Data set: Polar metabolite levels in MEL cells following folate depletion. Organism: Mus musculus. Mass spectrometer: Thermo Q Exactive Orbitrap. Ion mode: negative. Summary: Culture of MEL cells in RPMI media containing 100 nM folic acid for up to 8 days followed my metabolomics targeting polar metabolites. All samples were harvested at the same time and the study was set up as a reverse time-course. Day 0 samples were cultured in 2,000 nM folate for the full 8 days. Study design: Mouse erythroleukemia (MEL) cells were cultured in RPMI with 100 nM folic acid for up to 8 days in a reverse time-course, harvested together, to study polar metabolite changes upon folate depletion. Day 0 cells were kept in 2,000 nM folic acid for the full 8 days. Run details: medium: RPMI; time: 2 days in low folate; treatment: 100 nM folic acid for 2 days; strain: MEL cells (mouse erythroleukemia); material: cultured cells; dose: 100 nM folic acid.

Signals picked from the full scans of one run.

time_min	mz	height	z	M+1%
10.39	127.052	6.3e4	-	-
10.43	363.099	3.3e5	-	-
10.43	166.055	3.2e5	-	-
10.43	83.014	2.1e5	-	-
10.43	260.090	1.7e5	-	-
10.43	171.042	1.7e5	-	-
10.43	94.993	1.4e5	-	-
10.43	149.034	1.4e5	-	-
10.43	471.027	1.4e5	-	-
10.43	280.021	1.2e5	-	-
10.43	132.868	1.1e5	-	-
10.43	866.132	1.1e5	-	-
10.43	367.077	9.8e4	-	-
10.43	157.088	9.3e4	-	-
10.43	253.218	9.0e4	-	-
10.43	172.971	7.4e4	-	-
10.43	88.012	7.1e4	-	-
10.43	242.079	5.9e4	-	-
10.43	163.062	5.7e4	-	-
10.43	120.973	4.2e4	-	-
10.47	410.565	1.4e5	-	-
10.47	226.997	8.5e4	-	-
10.47	370.061	7.5e4	-	-
10.47	134.865	7.0e4	-	-
10.47	190.932	4.2e4	-	-
10.47	190.950	4.1e4	-	-
10.51	229.084	3.7e5	-	-
10.51	295.071	2.1e5	-	-
10.51	171.140	1.2e5	-	-
10.51	372.972	1.2e5	-	-
10.51	129.092	1.1e5	-	-
10.51	491.095	9.0e4	-	-
10.51	171.103	7.2e4	-	-
10.51	156.067	7.1e4	-	-
10.51	367.034	6.8e4	-	-
10.51	523.073	6.4e4	-	-
10.51	336.328	6.1e4	-	-
10.51	353.038	5.4e4	-	-
10.51	399.048	4.8e4	-	-
10.55	130.023	5.6e5	-	-
10.55	173.017	2.0e5	-	-
10.55	130.999	1.6e5	-	-
10.55	103.999	1.5e5	-	-
10.55	369.023	1.1e5	-	-
10.55	241.013	1.0e5	-	-
10.55	208.047	1.0e5	-	-
10.55	175.088	1.0e5	-	-
10.55	147.037	8.7e4	-	-
10.55	107.934	7.9e4	-	-
10.55	423.041	7.3e4	-	-
10.55	539.068	7.0e4	-	-
10.55	249.027	6.8e4	-	-
10.55	231.028	6.2e4	-	-
10.55	159.067	5.7e4	-	-
10.55	129.025	5.4e4	-	-
10.55	74.994	5.2e4	-	-
10.55	72.970	5.1e4	-	-
10.55	361.040	3.5e4	-	-
10.55	151.052	3.4e4	-	-
10.58	247.031	6.1e5	-	-
10.58	152.981	3.4e5	-	-
10.58	142.999	2.6e5	-	-
10.58	294.994	2.4e5	-	-
10.58	175.019	1.9e5	-	-
10.58	166.997	1.4e5	-	-
10.58	390.983	1.2e5	-	-
10.58	241.218	1.2e5	-	-
10.58	246.978	9.5e4	-	-
10.58	122.968	9.3e4	-	-
10.58	335.027	7.6e4	-	-
10.58	188.021	7.0e4	-	-
10.58	243.024	6.2e4	-	-
10.58	405.031	6.0e4	-	-
10.58	120.013	5.6e4	-	-
10.58	605.196	4.9e4	-	-
10.58	425.004	4.5e4	-	-
10.62	140.012	3.4e5	-	-
10.62	407.099	3.2e5	-	-
10.62	210.034	2.5e5	-	-
10.62	163.025	2.3e5	-	-
10.62	125.900	1.8e5	-	-
10.62	156.944	1.7e5	-	-
10.62	198.955	1.3e5	-	-
10.62	337.043	1.2e5	-	-
10.62	213.002	1.1e5	-	-
10.62	380.048	1.0e5	-	-
10.62	80.965	1.0e5	-	-
10.62	91.022	9.2e4	-	-
10.62	143.072	8.1e4	-	-
10.62	154.948	8.1e4	-	-
10.62	125.036	7.5e4	-	-
10.62	366.069	7.0e4	-	-
10.62	235.171	6.4e4	-	-
10.62	100.041	5.2e4	-	-
10.62	357.108	4.5e4	-	-
10.66	419.069	1.8e5	-	-
10.66	184.048	1.0e5	-	-
10.66	152.036	5.8e4	-	-
10.66	87.045	5.3e4	-	-
10.66	191.109	4.8e4	-	-
